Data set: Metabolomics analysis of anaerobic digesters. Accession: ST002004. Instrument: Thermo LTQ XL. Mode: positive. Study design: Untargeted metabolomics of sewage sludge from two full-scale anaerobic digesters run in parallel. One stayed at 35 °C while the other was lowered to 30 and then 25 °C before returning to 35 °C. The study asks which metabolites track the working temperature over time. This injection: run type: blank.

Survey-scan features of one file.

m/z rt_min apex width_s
289.113 18.60 1.7e4 14
158.985 18.60 1.6e4 47
164.080 18.62 1.2e4 5
278.971 18.62 9.1e3 29
158.153 18.63 1.2e4 21
137.884 18.63 9.6e3 14
124.087 18.65 1.6e4 19
158.985 18.65 9.2e3 25
295.965 18.66 1.1e4 39
158.996 18.69 1.1e5 80
158.012 18.69 6.9e4 75
268.103 18.69 4.0e4 21
164.102 18.69 3.9e4 5
114.091 18.69 2.5e4 12
89.071 18.69 1.1e4 16
267.172 18.69 8.7e3 17
268.098 18.71 3.3e4 11
286.121 18.71 3.0e4 24
164.171 18.71 2.6e4 49
164.079 18.72 1.9e4 13
130.156 18.72 1.6e4 18
275.912 18.72 1.5e4 21
101.071 18.72 1.3e4 15
141.113 18.72 1.0e4 12
200.018 18.72 1.0e4 6
166.106 18.74 2.9e5 9
325.073 18.74 2.9e4 6
204.016 18.75 1.3e4 31
124.095 18.75 1.2e4 29
211.005 18.75 9.8e3 5
391.284 18.75 9.4e3 34
289.113 18.77 1.4e4 24
164.106 18.78 7.4e4 10
609.175 18.78 1.5e4 29
268.097 18.80 3.3e4 17
140.002 18.81 3.1e5 12
286.107 18.81 3.3e4 12
243.287 18.81 1.0e4 17
129.992 18.81 9.7e3 6
89.079 18.81 9.3e3 41
294.966 18.81 8.1e3 5
288.117 18.82 2.6e4 14
114.091 18.82 2.1e4 13
256.973 18.82 1.3e4 6
254.955 18.82 1.2e4 5
146.094 18.84 2.9e4 5
196.904 18.84 1.3e4 63
170.128 18.85 1.9e4 13
172.152 18.85 8.4e3 9
166.106 18.87 3.3e5 13
164.107 18.87 1.1e5 6
553.209 18.87 1.3e4 10
98.975 18.87 1.1e4 8
60.045 18.87 8.8e3 6
79.989 18.88 3.0e5 21
89.071 18.88 1.1e4 18
164.122 18.93 1.8e4 16
77.004 18.93 8.4e3 11
196.918 18.94 1.8e5 54
286.108 18.94 3.1e4 7
325.072 18.94 2.7e4 11
164.092 18.96 1.4e4 43
101.070 18.96 1.1e4 23
60.063 18.97 1.7e4 12
158.986 18.97 1.0e4 30
188.973 18.97 8.5e3 12
114.091 18.99 1.7e4 7
195.919 19.00 1.8e4 9
149.023 19.00 8.5e3 13
154.977 19.02 8.8e3 21
165.965 19.02 8.0e3 10
286.128 19.03 2.0e4 13
246.206 19.03 1.9e4 16
286.099 19.03 1.4e4 36
200.018 19.03 8.5e3 8
81.987 19.05 1.5e4 16
98.975 19.06 1.5e4 24
325.073 19.08 2.7e4 10
109.978 19.08 1.8e4 8
164.120 19.09 2.7e4 14
140.002 19.11 2.8e5 28
64.015 19.11 7.5e4 21
268.098 19.14 4.4e4 7
211.005 19.14 1.3e4 30
120.966 19.14 8.2e3 6
325.072 19.15 2.6e4 5
289.113 19.15 1.4e4 16
346.078 19.17 9.2e3 4
166.106 19.18 2.9e5 23
164.106 19.18 1.2e5 14
286.120 19.18 3.7e4 35
286.107 19.18 2.6e4 19
130.161 19.18 1.7e4 12
164.098 19.18 1.6e4 11
88.075 19.20 2.0e5 14
164.139 19.21 1.4e4 4
164.133 19.21 8.7e3 11
123.091 19.23 2.8e5 10
286.099 19.23 1.9e4 4
269.101 19.23 8.9e3 7
120.966 19.23 8.6e3 9
99.091 19.24 3.3e4 22
210.005 19.24 1.1e4 7
74.097 19.24 8.1e3 12
164.121 19.26 1.5e4 6
81.988 19.26 1.4e4 17
158.985 19.26 1.0e4 21
204.995 19.26 9.4e3 7
101.071 19.27 1.4e4 21
123.091 19.29 3.3e5 10
146.099 19.29 2.7e4 10
241.529 19.29 1.2e4 22
183.061 19.29 1.0e4 22
286.099 19.30 1.3e4 6
196.907 19.30 1.1e4 24
270.093 19.30 8.3e3 23
75.099 19.32 2.0e4 26
325.069 19.32 1.8e4 6
163.132 19.32 1.0e4 6
137.887 19.32 8.7e3 20
164.139 19.32 8.6e3 8
146.093 19.33 3.6e4 4
118.086 19.33 2.2e4 16
164.124 19.33 2.0e4 16
158.153 19.33 1.2e4 38
238.947 19.33 1.1e4 16
112.895 19.33 9.7e3 21
278.921 19.33 9.0e3 6
61.047 19.33 8.9e3 12
114.091 19.36 3.2e4 28
124.094 19.36 1.8e4 13
325.073 19.42 3.6e4 17
269.101 19.42 1.3e4 6
193.142 19.42 1.1e4 7
286.107 19.43 3.4e4 18
257.942 19.43 1.5e4 24
247.454 19.43 1.3e4 14
193.143 19.45 1.1e4 36
101.071 19.45 9.9e3 14
222.152 19.45 9.4e3 5
120.966 19.45 7.9e3 8
146.093 19.46 3.2e4 6
182.031 19.46 1.1e4 34
164.124 19.46 1.1e4 5
296.966 19.46 1.0e4 12
166.106 19.49 3.3e5 5
286.121 19.49 3.8e4 36
286.127 19.49 1.5e4 37
241.528 19.49 1.3e4 8
286.130 19.49 1.1e4 8
553.207 19.49 1.1e4 12
402.046 19.49 1.1e4 11
158.985 19.49 1.0e4 6
194.742 19.49 9.1e3 102
325.073 19.51 3.1e4 12
196.905 19.51 1.9e4 7
118.086 19.51 1.5e4 8
324.061 19.51 1.5e4 23
196.900 19.51 1.3e4 9
77.004 19.51 9.2e3 20
243.287 19.52 9.7e3 36
166.106 19.54 3.0e5 17
164.140 19.54 1.9e4 10
183.047 19.55 3.4e4 12
81.987 19.55 1.6e4 12
289.113 19.55 1.4e4 15
391.284 19.55 1.0e4 16
295.965 19.55 8.9e3 18
268.103 19.57 4.5e4 37
150.094 19.57 2.2e4 22
98.975 19.57 1.5e4 25
149.117 19.58 9.7e3 30
268.097 19.60 5.4e4 4
286.107 19.60 3.6e4 14
130.157 19.61 1.7e4 17
326.065 19.63 2.2e4 27
158.984 19.63 8.7e3 24
196.952 19.66 3.8e4 56
325.073 19.69 3.5e4 6
195.122 19.69 9.4e3 6
195.087 19.70 1.0e4 6
146.094 19.72 2.7e4 6
286.129 19.72 1.1e4 6
286.099 19.72 1.1e4 13
130.161 19.72 9.8e3 6
222.152 19.73 9.3e3 9
183.061 19.73 8.3e3 12
201.026 19.76 2.8e4 30
196.901 19.76 1.6e4 8
89.071 19.76 1.1e4 29
267.172 19.78 1.1e4 33
77.004 19.78 9.0e3 29
325.072 19.79 2.8e4 7
75.099 19.84 1.8e4 22
101.070 19.84 1.8e4 13
164.095 19.84 1.5e4 17
130.156 19.84 1.0e4 14
75.099 19.87 1.3e4 15
286.107 19.88 3.7e4 20
164.123 19.88 1.9e4 10
124.087 19.88 1.6e4 14
234.945 19.88 1.2e4 7
158.153 19.88 1.2e4 5
196.903 19.88 9.4e3 19
165.965 19.88 8.8e3 21
164.120 19.90 2.6e4 27
164.140 19.90 2.0e4 13
146.099 19.91 1.2e4 7
100.112 19.91 8.1e3 13
166.106 19.93 3.2e5 52
164.080 19.93 2.2e4 13
609.175 19.93 1.6e4 16
123.091 19.94 2.7e5 39
88.075 19.94 2.1e5 46
391.284 19.94 9.1e3 29
192.141 19.96 9.8e4 219
241.528 19.97 1.2e4 9
83.060 19.97 8.8e3 11
325.073 19.99 3.2e4 13
165.050 19.99 1.6e4 29
204.994 19.99 9.5e3 8
222.152 19.99 9.3e3 22
130.058 19.99 9.2e3 8
137.889 19.99 8.8e3 9
194.735 19.99 8.8e3 44
289.113 20.00 1.6e4 37
79.989 20.03 3.0e5 13
286.128 20.03 1.4e4 20
193.918 20.03 9.3e3 13
81.988 20.05 1.7e4 44
164.141 20.05 1.4e4 9
196.904 20.05 9.5e3 15
77.004 20.09 8.1e3 4
268.098 20.11 4.2e4 9
164.079 20.11 1.3e4 21
286.098 20.11 1.2e4 17
140.001 20.14 2.2e5 33
75.099 20.14 1.6e4 33
270.095 20.14 8.9e3 10
59.059 20.15 1.8e4 6
324.061 20.15 1.3e4 20
325.073 20.18 3.2e4 10
114.091 20.18 2.6e4 46
136.940 20.18 2.2e4 23
286.098 20.18 1.3e4 38
196.003 20.18 1.2e4 17
183.061 20.18 1.0e4 19
141.005 20.20 9.6e3 10
164.106 20.21 1.3e5 5
98.975 20.21 1.1e4 22
109.978 20.21 8.4e3 13
290.500 20.23 1.1e4 15
267.172 20.23 8.6e3 14
402.047 20.23 8.1e3 12
286.120 20.24 3.8e4 35
164.117 20.26 5.1e4 6
99.091 20.26 2.4e4 27
269.101 20.26 1.6e4 18
112.895 20.26 1.0e4 4
204.995 20.26 8.3e3 13
79.989 20.27 2.7e5 17
158.012 20.27 4.3e4 47
268.097 20.27 4.1e4 14
288.117 20.27 2.8e4 71
164.127 20.27 1.2e4 27
180.978 20.27 1.1e4 56
118.086 20.29 1.3e4 25
157.974 20.29 1.0e4 13
195.087 20.30 8.2e3 13
286.127 20.32 1.6e4 15
204.016 20.32 9.7e3 20
101.071 20.33 1.6e4 19
60.044 20.35 3.7e5 8
260.044 20.35 8.7e3 9
326.065 20.36 2.5e4 55
324.061 20.36 1.7e4 14
183.061 20.36 1.1e4 9
268.103 20.39 5.7e4 196
164.103 20.40 5.1e4 9
196.918 20.42 9.2e4 47
325.073 20.42 3.5e4 13
151.096 20.42 1.7e4 17
201.026 20.43 2.8e4 28
81.988 20.43 1.5e4 31
193.143 20.43 9.3e3 22
196.900 20.45 1.1e4 16
325.073 20.49 3.1e4 9
288.121 20.49 1.0e4 8
391.284 20.49 9.3e3 34
164.116 20.51 3.4e4 6
286.106 20.51 3.1e4 14
75.100 20.51 1.6e4 11
158.153 20.51 1.2e4 32
241.529 20.52 1.2e4 48
252.938 20.52 8.3e3 6
326.068 20.54 3.0e4 78
99.091 20.54 1.8e4 9
164.088 20.55 1.3e4 23
194.917 20.55 1.1e4 13
196.905 20.55 9.7e3 25
149.023 20.55 8.3e3 13
164.140 20.57 1.9e4 12
199.180 20.57 1.4e4 40
79.989 20.58 3.0e5 17
124.095 20.58 1.1e4 17
98.975 20.58 9.8e3 8
287.121 20.60 1.2e4 13
88.075 20.61 1.8e5 125
200.996 20.61 1.1e4 9
165.115 20.63 1.2e4 8
212.087 20.63 1.1e4 5
204.016 20.63 8.0e3 19
99.091 20.64 2.1e4 16
164.106 20.66 9.0e4 12
146.093 20.66 2.6e4 9
146.099 20.67 2.1e4 12
164.105 20.69 4.2e4 12
256.964 20.69 1.5e4 43
101.071 20.69 1.4e4 29
164.132 20.69 1.1e4 33
268.097 20.70 3.1e4 6
130.491 20.70 2.8e4 6
164.140 20.70 2.7e4 22
164.079 20.70 2.6e4 21
286.098 20.70 1.3e4 42
77.004 20.70 1.2e4 28
270.094 20.70 1.0e4 12
286.090 20.70 8.1e3 8
140.002 20.73 2.0e5 35
286.044 20.73 8.8e3 13
269.101 20.76 1.2e4 11
211.005 20.76 8.5e3 5
89.071 20.82 1.1e4 21
193.918 20.82 8.0e3 9
324.061 20.84 1.2e4 18
286.183 20.84 8.2e3 9
60.044 20.85 3.6e5 6
166.106 20.85 3.2e5 22
164.171 20.85 2.7e4 14
158.154 20.85 1.2e4 22
193.142 20.85 1.1e4 22
269.097 20.85 8.6e3 18
79.989 20.87 2.8e5 30
364.091 20.87 5.1e4 34
288.117 20.87 3.6e4 20
354.907 20.87 3.3e4 9
325.073 20.87 3.2e4 22
164.080 20.87 2.7e4 15
164.140 20.87 2.4e4 10
449.216 20.87 2.4e4 61
289.113 20.88 1.5e4 24
164.116 20.90 5.0e4 27
166.114 20.90 2.2e4 11
165.115 20.91 2.5e4 26
164.125 20.93 9.3e3 11
164.135 20.93 8.8e3 18
214.084 20.96 8.1e3 23
196.903 20.99 9.6e3 39
325.072 21.00 3.2e4 11
305.087 21.00 1.9e4 16
269.102 21.00 1.3e4 3
109.978 21.00 1.1e4 7
196.003 21.00 9.7e3 19
194.729 21.00 9.3e3 38
286.120 21.02 5.6e4 9
286.106 21.02 4.2e4 12
447.640 21.02 1.6e4 5
286.129 21.02 1.4e4 36
124.087 21.02 1.3e4 14
164.129 21.02 1.2e4 15
286.254 21.02 8.5e3 229
164.105 21.03 8.4e4 12
286.107 21.03 3.6e4 22
324.061 21.03 1.5e4 22
195.122 21.03 8.5e3 40
81.520 21.06 9.0e3 7
166.107 21.08 2.9e5 5
77.004 21.08 8.5e3 34
267.172 21.08 8.2e3 4
151.096 21.09 1.1e4 12
269.101 21.09 9.7e3 12
101.071 21.11 1.7e4 5
81.988 21.12 1.3e4 13
204.016 21.12 1.1e4 12
158.012 21.14 3.4e4 34
136.940 21.14 2.2e4 7
193.142 21.14 9.4e3 17
60.044 21.15 3.5e5 17
146.094 21.15 2.3e4 12
290.500 21.15 8.5e3 6
140.002 21.17 2.0e5 56
114.091 21.17 2.0e4 8
316.986 21.17 9.4e3 38
166.107 21.18 3.5e5 14
242.087 21.18 3.9e4 171
325.073 21.18 3.6e4 15
130.492 21.18 1.7e4 14
164.091 21.18 8.7e3 12
164.084 21.18 8.0e3 12
99.092 21.20 1.9e4 7
